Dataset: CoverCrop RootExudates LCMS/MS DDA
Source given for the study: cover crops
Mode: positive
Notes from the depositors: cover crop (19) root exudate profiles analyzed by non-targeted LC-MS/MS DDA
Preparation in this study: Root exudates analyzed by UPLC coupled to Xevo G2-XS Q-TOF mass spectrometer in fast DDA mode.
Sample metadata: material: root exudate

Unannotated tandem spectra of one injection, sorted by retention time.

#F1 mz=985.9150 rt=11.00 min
985.9065   100 | 837.2685   2 | 140.0711   1 | 620.4370   1 | 600.2023   1 | 602.1693   1 | 299.1114   1 | 389.2089   1 | 828.2870   1 | 890.3334   1 | 281.0773   1 | 507.7968   1 | 852.4507   1 | 177.1133   1 | 337.2915   1 | 505.1346   1 | 397.2324   1 | 967.6105   1

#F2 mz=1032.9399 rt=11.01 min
657.8601   100 | 996.9104   65 | 636.7423   43 | 62.9977   37 | 861.3319   33 | 898.1731   33 | 893.4616   32 | 770.1829   29 | 903.3405   29 | 691.5714   28 | 904.8732   28 | 817.8195   27 | 878.7134   27 | 931.9113   27 | 1021.8149   27 | 1012.9363   25 | 856.1820   24 | 992.9644   24

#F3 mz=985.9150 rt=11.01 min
985.9073   100 | 660.6304   1 | 730.3015   1 | 453.1713   1 | 849.3483   1 | 815.2549   1 | 772.6897   1 | 809.7499   1 | 381.1473   1 | 950.8414   1 | 961.1425   1 | 553.2473   1 | 365.1288   1 | 543.2650   1 | 755.0729   1 | 871.7546   1 | 909.2120   1 | 943.3735   1

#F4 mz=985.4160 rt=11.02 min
985.4069   100 | 477.4661   1 | 453.1707   1 | 969.4022   1

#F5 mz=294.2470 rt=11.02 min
224.1431   100 | 80.0625   75 | 95.0701   71 | 171.1015   59 | 108.0533   56 | 135.0831   56 | 155.0831   56 | 133.0708   52 | 211.0101   52 | 195.1234   51 | 151.0740   48 | 294.2460   47 | 217.0444   46 | 146.0731   43 | 252.9656   41 | 83.0878   40 | 121.1061   40 | 237.1573   40

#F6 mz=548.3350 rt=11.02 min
530.5244   100 | 484.4308   87 | 296.2484   85 | 451.3177   83 | 174.1451   79 | 482.2172   60 | 217.0462   55 | 380.1743   53 | 467.9970   51 | 262.1773   49 | 225.0039   47 | 375.1257   47 | 113.0283   45 | 183.1373   45 | 321.1960   45 | 337.1969   45 | 414.1827   45 | 446.1821   45

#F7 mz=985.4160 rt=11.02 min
985.4070   100 | 867.5573   1 | 797.4016   1

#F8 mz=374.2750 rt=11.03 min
268.0006   100 | 268.9955   66 | 73.0501   52 | 357.0660   35 | 267.0109   34 | 266.9989   20 | 329.1669   20 | 333.2237   14 | 251.0619   12 | 73.0436   12 | 269.0166   11 | 133.1171   11 | 356.0757   11 | 264.9646   11 | 119.0871   10 | 331.1497   10 | 269.9943   9 | 329.1275   8

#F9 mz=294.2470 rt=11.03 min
252.2252   100 | 133.0699   89 | 245.1543   80 | 199.0305   71 | 91.0485   70 | 181.1043   59 | 135.0854   55 | 220.1110   54 | 165.1162   50 | 208.1208   50 | 237.1419   48 | 252.9465   48 | 111.1256   46 | 159.1200   46 | 182.1054   45 | 225.0290   45 | 166.1254   43 | 125.0939   41

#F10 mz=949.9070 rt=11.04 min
949.8958   100 | 726.2386   5 | 635.3702   4 | 539.2061   3 | 941.9351   3 | 898.3622   2 | 553.2191   2 | 281.1053   2 | 471.2173   2 | 123.1204   2 | 819.8903   2 | 410.8299   2 | 89.0604   2 | 639.2712   2 | 705.8613   2 | 518.3472   1 | 646.2391   1 | 662.5097   1

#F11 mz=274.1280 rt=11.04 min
259.1400   100 | 245.1267   37 | 245.1151   24 | 259.1272   20 | 95.0861   19 | 244.1154   18 | 258.1267   12 | 88.0747   9 | 246.1187   8 | 246.1306   8 | 247.2727   8 | 88.0817   7 | 179.8075   7 | 274.1279   7 | 258.0838   6 | 105.0331   6 | 257.0982   6

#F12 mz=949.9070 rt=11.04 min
949.8996   100 | 639.7797   4 | 906.8640   4 | 453.1629   3 | 672.2335   2 | 820.8558   2 | 930.3578   2 | 811.8602   2 | 825.2671   1 | 946.8967   1 | 648.3584   1 | 921.4841   1 | 711.2906   1 | 431.2717   1 | 644.8514   1 | 765.1730   1 | 855.3588   1 | 385.2229   1
